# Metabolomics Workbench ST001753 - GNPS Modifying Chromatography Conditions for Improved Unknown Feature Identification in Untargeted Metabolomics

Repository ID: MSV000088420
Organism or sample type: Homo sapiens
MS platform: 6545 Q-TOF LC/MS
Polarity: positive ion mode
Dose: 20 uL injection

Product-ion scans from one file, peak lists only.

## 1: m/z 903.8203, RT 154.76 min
604.5373 100
603.5338 46
903.8189 29
605.5397 10
886.7919 3
265.2522 2

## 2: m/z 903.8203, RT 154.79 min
604.5367 100
603.5334 47
903.8185 29
605.5402 9
886.7912 4

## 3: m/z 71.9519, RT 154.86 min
71.9517 100
44.0499 21
42.0349 8
55.9567 7
55.9340 3

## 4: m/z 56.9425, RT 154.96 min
56.9424 100
54.9378 4

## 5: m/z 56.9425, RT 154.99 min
55.9346 100
56.9423 23
56.9651 16
56.0492 10
57.0513 1

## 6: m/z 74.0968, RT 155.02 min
46.0657 100
44.0502 39
74.0961 19
56.9352 6
46.5093 3
46.0289 2

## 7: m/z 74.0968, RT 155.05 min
46.0655 100
44.0498 32
74.0970 15
45.0575 11
56.9350 8

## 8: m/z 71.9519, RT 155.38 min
71.9521 100
55.9346 33
55.9576 10
43.9540 5
42.0344 3
55.0539 2
43.2323 1
44.9928 1
57.0577 1
53.9388 1

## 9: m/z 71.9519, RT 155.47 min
71.9519 100
55.9345 57
55.9574 12
44.0500 10
55.0560 2
70.0639 2
56.0503 2
56.0136 1
53.0382 1

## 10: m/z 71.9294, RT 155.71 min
71.9299 100
55.9347 98
55.9569 16
57.0576 7
42.0350 5
70.0653 4
44.0502 4
43.4538 2

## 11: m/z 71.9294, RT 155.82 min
55.9347 100
71.9296 91
42.0346 12
55.9575 8
44.0502 6
56.0495 3
44.0133 2
57.0554 2
56.9632 2

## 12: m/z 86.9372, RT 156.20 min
69.9345 100
70.9420 73
56.9429 27
55.9351 21
53.9387 15
57.9331 7
59.0677 6
42.9662 3
86.9368 3
40.9698 2

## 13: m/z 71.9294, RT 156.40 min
71.9293 100
55.9347 82
55.9572 8
57.0578 4
44.0502 4
44.0137 3

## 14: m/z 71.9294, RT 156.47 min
71.9298 100
55.9345 92
57.0569 8
56.0513 5

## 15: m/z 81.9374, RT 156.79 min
41.0399 100
41.0269 88
68.4535 55
68.4859 2

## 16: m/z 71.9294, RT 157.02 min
71.9297 100
55.9345 69
57.0575 9
42.0346 7
70.0662 5
55.9573 4
56.0496 3

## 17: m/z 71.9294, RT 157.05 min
55.9348 100
71.9293 80
57.0581 8
44.0497 6
55.0538 4
42.0352 3

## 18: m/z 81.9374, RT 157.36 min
55.9346 100
41.0382 90
67.0409 21

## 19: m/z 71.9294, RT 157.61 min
71.9296 100
55.9343 51
42.0339 7
44.0491 5
57.0557 4
55.9562 3
55.0546 2
55.0156 2

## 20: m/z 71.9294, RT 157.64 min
55.9347 100
71.9296 94
42.0338 14
44.0498 13
56.0491 8
55.9562 7
43.9539 6
57.0573 4

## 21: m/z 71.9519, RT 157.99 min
55.9347 100
71.9520 94
44.0504 38
57.0582 19
42.0342 18
55.9564 14
55.0552 6
56.0488 6
70.0633 3

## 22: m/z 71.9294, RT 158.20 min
71.9297 100
55.9347 61
56.0491 20
55.0545 12
43.9535 8
57.0572 8
55.9564 7
43.4536 3
42.0334 2
56.2828 1

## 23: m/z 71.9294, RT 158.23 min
71.9293 100
55.9346 65
56.0496 38
55.9566 28
57.0581 25
44.0496 17
55.0542 14
43.9531 3
40.1230 2
40.1558 1

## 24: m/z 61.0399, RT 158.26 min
44.0135 100
43.0297 12
61.0402 11
43.9839 11
49.9887 9

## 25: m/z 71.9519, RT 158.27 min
55.9344 100
71.9522 88
57.0579 18
55.9567 18
56.0501 12
44.0497 10
42.0334 8
55.0537 8
41.0374 7
44.1419 4

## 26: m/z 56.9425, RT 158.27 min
56.9410 100
42.0349 2

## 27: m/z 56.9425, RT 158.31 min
56.9405 100
42.0338 9

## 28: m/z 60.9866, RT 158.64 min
44.0135 100
43.9840 13
43.0301 13
44.0499 13
60.9870 9

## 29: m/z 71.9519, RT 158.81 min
71.9519 100
55.9348 40
44.0499 21
43.9528 12
57.0574 8
56.0488 7
55.9565 7
55.0546 6
42.0350 4
40.1690 2

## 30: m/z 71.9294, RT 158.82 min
55.9345 100
71.9300 95
55.0553 24
57.0577 19
44.0505 13
55.9568 10
56.0513 9
43.4538 8

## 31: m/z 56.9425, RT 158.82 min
55.9348 100
56.9421 36
56.9650 15
56.0494 2

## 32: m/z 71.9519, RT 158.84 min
71.9519 100
55.9345 30
44.0495 8
43.4546 8
42.0333 7
57.0573 4
55.9563 4
56.0499 3
43.9526 3
41.0379 2

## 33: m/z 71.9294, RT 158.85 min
71.9293 100
55.9349 64
55.0552 39
57.0584 34
42.0344 31
44.0495 8
56.2861 4
43.0536 4
70.0628 2
53.9368 2

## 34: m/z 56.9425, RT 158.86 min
56.9417 100
42.9531 2

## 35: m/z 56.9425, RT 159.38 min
56.9423 100
42.0343 3

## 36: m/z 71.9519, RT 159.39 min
71.9519 100
55.9347 73
57.0577 37
42.0348 27
44.0501 19
56.0495 10
55.0552 9
70.0635 5
43.9520 5

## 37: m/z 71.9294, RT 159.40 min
71.9299 100
55.9346 64
55.0549 20
44.0489 14
43.9529 11
57.0572 11
42.0339 9
53.0389 7
55.9565 4
56.0472 2

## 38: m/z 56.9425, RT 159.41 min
56.9415 100
42.0341 6

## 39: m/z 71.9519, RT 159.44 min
71.9515 100
55.9343 70
57.0568 24
55.9578 18
44.0496 9
56.0501 8
42.0333 5
42.0601 2
47.8677 2
55.0531 1

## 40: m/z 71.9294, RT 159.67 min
71.9292 100
55.9346 49
57.0575 34
42.0345 26
55.9553 16
44.0497 14
56.0483 6
57.0874 1

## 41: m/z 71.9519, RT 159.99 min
55.9344 100
71.9517 66
57.0578 25
44.0503 22
55.0541 15
42.0331 11
44.0608 8
70.0631 4
50.0135 4
56.0501 3

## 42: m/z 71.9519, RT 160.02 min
71.9522 100
55.9344 67
42.0345 60
57.0574 58
55.9580 35
56.0498 13
55.0553 11
44.0500 7
40.2749 4
56.4732 3

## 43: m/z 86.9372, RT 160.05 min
69.9335 100
55.9337 40
53.9404 35
56.9424 32
43.0422 24
70.9419 18
42.9662 17
40.9694 16
69.0510 15
57.0567 14

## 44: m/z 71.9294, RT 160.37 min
71.9293 100
55.9350 42
42.0347 29
55.0538 18
55.9583 16
57.0571 16
44.0499 13
56.0483 5
56.9344 4
56.9662 2

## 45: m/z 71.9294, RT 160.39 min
71.9291 100
55.9345 65
44.0507 50
55.9575 23
42.0347 19
55.0539 18
57.0581 16
56.0485 11
41.9402 2

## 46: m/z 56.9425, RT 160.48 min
56.9417 100
41.0255 5

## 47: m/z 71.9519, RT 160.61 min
71.9514 100
55.9347 97
57.0571 39
44.0502 14
42.0340 12
56.0509 10
55.9624 9
55.0549 8
41.4687 7
56.1262 3

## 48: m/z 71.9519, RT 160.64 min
55.9346 100
71.9520 60
57.0587 37
55.0548 23
56.0513 13
44.0497 10
40.7042 3
40.0613 3
40.2947 2

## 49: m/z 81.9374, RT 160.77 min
40.9876 100
53.9388 90
53.9616 3

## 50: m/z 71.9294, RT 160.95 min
71.9300 100
55.9346 78
56.0497 29
44.0135 22
55.9565 20
42.0337 19
41.0258 16
55.0539 13
57.0572 11
44.0496 11

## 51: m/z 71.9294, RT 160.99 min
71.9293 100
55.0548 71
57.0583 58
55.9341 43
42.0345 35
56.0490 22
56.9648 19
55.9554 9
44.0494 7
40.1138 3

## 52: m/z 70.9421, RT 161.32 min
70.9420 100
53.9390 46
57.0574 13
56.3115 3

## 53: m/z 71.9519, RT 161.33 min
71.9519 100
55.9348 57
42.0345 53
57.0581 43
55.0546 30
44.0496 28
56.0489 20
70.0637 11
55.9560 8
41.0386 6

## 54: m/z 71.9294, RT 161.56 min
71.9301 100
57.0575 68
56.0495 41
55.9354 40
44.0498 26
43.0193 19
55.9577 19
42.0349 5
56.0716 3
55.0529 3

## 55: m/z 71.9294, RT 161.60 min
71.9295 100
55.9346 73
57.0580 42
42.0341 29
44.0503 19
56.0499 13
55.0541 7
53.0394 4
44.3198 3

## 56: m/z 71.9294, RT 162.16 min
71.9301 100
57.0580 86
55.9344 83
42.0340 59
55.0545 44
55.9563 30
56.0490 20
44.0501 20
40.3719 3
42.0575 3

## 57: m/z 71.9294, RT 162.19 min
71.9293 100
55.9350 72
55.9565 65
44.0494 49
42.0343 40
56.0488 22
43.0550 16
55.0531 7
57.0576 5
53.0371 2

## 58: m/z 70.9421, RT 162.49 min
53.9392 100
70.9425 72

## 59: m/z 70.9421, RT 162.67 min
70.9415 100
53.9389 36
54.2132 3
42.2719 2

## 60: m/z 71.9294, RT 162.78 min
55.9349 100
71.9293 65
57.0578 64
44.0503 45
55.0548 39
56.0494 29
42.0345 20
43.9526 19
55.9574 17

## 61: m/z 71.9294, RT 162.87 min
71.9297 100
55.9344 46
57.0578 37
53.0391 31
42.0335 23
55.0535 21
44.0495 18
56.0490 13
44.2202 3
57.3518 2

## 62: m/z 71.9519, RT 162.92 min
71.9514 100
55.9345 77
57.0586 51
56.0496 49
44.0497 35
55.0554 17
41.0384 11
53.0381 10
42.0334 8
55.9563 5

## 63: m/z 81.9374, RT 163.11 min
49.9454 100
49.9891 68
53.0361 6

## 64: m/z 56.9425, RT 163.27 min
56.9423 100
42.0334 5
41.0403 3

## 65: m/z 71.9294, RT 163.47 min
55.9344 100
57.0579 85
71.9293 66
42.0339 55
44.0494 32
53.0388 21
56.0491 14
41.0385 11
55.0533 8
55.0166 4

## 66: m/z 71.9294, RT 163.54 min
55.9343 100
57.0579 94
56.0494 88
71.9296 77
42.0341 26
44.0496 22
55.0549 15
56.1575 4

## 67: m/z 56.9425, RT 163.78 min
55.9349 100
56.9424 35
56.9647 16
57.0913 1
57.0484 1

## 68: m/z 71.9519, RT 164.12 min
55.9346 100
71.9517 78
57.0572 62
42.0346 60
44.0504 22
55.0547 22
56.9653 5
56.0482 4

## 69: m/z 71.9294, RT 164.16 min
55.9346 100
55.0543 85
71.9294 60
57.0574 36
42.0344 24
56.0486 15
55.0864 3
56.1622 2

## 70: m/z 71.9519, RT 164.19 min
71.9521 100
55.9352 53
57.0579 30
55.9577 14
44.0507 12
43.0550 9
42.0351 7
43.9523 7
55.0543 6

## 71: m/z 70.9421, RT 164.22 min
70.9415 100
55.9353 77
53.9395 69
44.0498 40
55.9644 2
44.0746 2

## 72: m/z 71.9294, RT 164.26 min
57.0574 100
71.9294 97
55.9343 48
42.0355 24
55.0545 23
56.0486 16
44.1096 6
57.1832 4
43.4566 4

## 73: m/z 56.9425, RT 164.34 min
56.9420 100
42.0328 6

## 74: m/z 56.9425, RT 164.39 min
56.9419 100
42.0260 2

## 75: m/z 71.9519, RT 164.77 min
55.0545 100
71.9527 82
55.9352 80
42.0342 62
57.0571 47
55.9570 39
44.0500 23
43.9517 17
56.0485 11
70.0661 9

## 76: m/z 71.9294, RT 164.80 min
55.9343 100
71.9289 87
55.0544 84
44.0496 71
57.0578 56
42.0344 43
56.0491 36
55.7281 5
57.3099 5
57.3257 4

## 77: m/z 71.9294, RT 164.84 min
57.0584 100
71.9298 88
55.9349 79
41.0392 24
42.0346 20
55.9565 16
43.9533 15
44.0497 13
70.0659 10
55.0554 5

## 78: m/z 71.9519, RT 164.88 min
71.9517 100
55.9345 85
57.0565 59
44.0498 39
42.0337 21
55.9563 17
70.0653 13
43.0420 7
53.0381 4
57.3179 3

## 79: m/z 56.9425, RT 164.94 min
56.9424 100
42.0335 4
41.0246 3

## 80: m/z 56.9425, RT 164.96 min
55.9348 100
56.9424 26
56.9655 12

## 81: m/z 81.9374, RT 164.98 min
54.9461 100
67.0423 80
55.9350 59
77.0397 32
79.0545 30
67.0734 4

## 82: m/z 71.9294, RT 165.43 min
55.9348 100
71.9304 69
42.0344 47
44.0498 42
57.0575 40
56.0490 35
44.0566 27
55.0538 20
55.9511 14
56.6198 7

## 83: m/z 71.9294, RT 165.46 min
71.9294 100
55.9345 60
42.0341 48
55.9577 28
57.0583 24
56.0492 16
55.0553 14
50.7991 8
56.2279 1

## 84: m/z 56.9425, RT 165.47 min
56.9420 100
41.0257 7

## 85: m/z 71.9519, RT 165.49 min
71.9521 100
44.0504 85
57.0577 65
55.0541 61
42.0349 58
55.9343 55
56.0501 31
55.9574 22
43.0178 10
43.9533 9

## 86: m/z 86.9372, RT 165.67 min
69.9345 100
70.9422 48
56.9422 15
43.0547 13
58.9609 4
70.0597 4

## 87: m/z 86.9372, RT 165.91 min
69.9332 100
70.9423 40
42.9664 15
40.9709 8
56.9419 3
69.0345 2
57.9329 2

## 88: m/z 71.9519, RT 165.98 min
71.9521 100
55.0545 62
57.0584 54
44.0495 39
55.9342 31
42.0338 27
56.0488 27
43.0546 19
43.0183 6

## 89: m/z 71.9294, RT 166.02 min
71.9288 100
55.9346 70
57.0577 44
56.0500 35
55.0544 28
44.0494 24
43.4537 18
42.0342 13
40.3881 11
55.9571 9

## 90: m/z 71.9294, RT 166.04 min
57.0571 100
71.9288 72
55.9356 58
42.0360 43
55.0535 42
44.0506 40
56.0508 19
55.9578 11
43.9525 8
40.2551 4

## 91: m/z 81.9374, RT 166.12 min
55.9340 100

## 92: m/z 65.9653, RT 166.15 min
65.9655 100
40.0184 23
56.9647 19
51.9389 18

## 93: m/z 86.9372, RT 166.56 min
69.9345 100
70.9408 38
58.9602 20
55.9331 13
55.0422 8
53.9365 6
57.9326 5

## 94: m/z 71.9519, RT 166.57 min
57.0579 100
71.9513 66
55.9342 54
55.9573 30
56.0502 16
44.0492 14
70.0736 5
42.0345 5
56.1029 4
55.0528 4

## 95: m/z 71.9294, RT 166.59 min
42.0342 100
55.0541 84
55.9352 70
71.9289 68
57.0582 58
56.0494 29
55.9572 22
40.1273 10
44.0502 9

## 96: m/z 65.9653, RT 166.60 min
65.9654 100
65.9247 11
66.1203 3
66.2337 1

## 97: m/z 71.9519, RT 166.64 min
57.0576 100
55.9341 50
71.9513 48
56.0496 47
44.0497 37
42.0357 28
55.0559 15
55.9568 13
43.9525 12

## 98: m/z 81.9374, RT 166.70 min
67.0408 100
53.0377 72
54.0421 71
41.0384 62

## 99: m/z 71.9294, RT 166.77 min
42.0336 100
44.0507 100
71.9289 89
57.0569 82
55.9346 70
55.0553 62
55.9573 51
56.0504 42
57.2264 13
40.9867 10

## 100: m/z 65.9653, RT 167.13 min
65.9651 100
56.9664 13

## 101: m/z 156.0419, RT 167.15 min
67.9344 100
71.9537 80
56.9399 58
68.9357 47
70.9500 40
51.9399 20
120.9481 20
67.9682 3

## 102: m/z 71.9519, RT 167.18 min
71.9513 100
55.0545 57
42.0342 32
55.9575 26
56.0494 25
55.9340 22
57.0566 18
43.9526 14
70.0642 13
53.0389 8

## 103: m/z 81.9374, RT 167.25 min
41.0383 100
55.9343 44

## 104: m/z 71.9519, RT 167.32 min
71.9515 100
57.0582 48
55.9343 19
55.0550 17
56.0505 17
42.0351 16
44.0496 7
70.0642 5
55.0789 1
56.2681 1

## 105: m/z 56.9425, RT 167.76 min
55.9346 100
56.9422 24
56.9648 19
56.0495 1
57.0390 1

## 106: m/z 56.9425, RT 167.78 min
55.9347 100
56.9421 21
56.9650 16
56.0500 1

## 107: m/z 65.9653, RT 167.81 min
65.9648 100
56.9646 15
56.9908 1

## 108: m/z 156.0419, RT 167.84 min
67.9354 100
58.0733 66
112.0477 52
68.9351 49
114.9476 42
85.0280 41
72.9385 40
83.9272 37
126.9486 31
139.8846 20

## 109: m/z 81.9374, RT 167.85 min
67.0407 100

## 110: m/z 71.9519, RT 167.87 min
71.9511 100
55.0546 60
55.9342 56
44.0501 52
56.0494 51
57.0575 46
42.0346 34
53.0373 14
55.9552 11
43.0529 6

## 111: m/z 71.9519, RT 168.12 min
71.9521 100
55.9345 75
57.0581 66
56.0498 24
55.0538 23
43.9546 12
53.9396 7
44.0495 4
55.9571 2
57.0865 2

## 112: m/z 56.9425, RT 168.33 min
55.9346 100
56.9422 26
56.9647 13
56.0485 1

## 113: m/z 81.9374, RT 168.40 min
80.0484 100
68.4540 86
41.0384 58
68.4775 5

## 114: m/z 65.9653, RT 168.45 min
65.9651 100
56.9652 36
40.0176 4
56.9919 2

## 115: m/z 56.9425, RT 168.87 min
56.9416 100
42.0341 7

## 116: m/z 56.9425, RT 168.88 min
55.9346 100
56.9424 25
56.9647 16
56.0796 1

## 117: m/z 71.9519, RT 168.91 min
71.9530 100
42.0342 59
55.9346 54
55.0537 31
57.0572 29
43.9524 10
56.0612 4
64.8657 4
57.1496 3
40.0553 3

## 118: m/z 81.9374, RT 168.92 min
55.0545 100
40.9886 83
63.9443 31
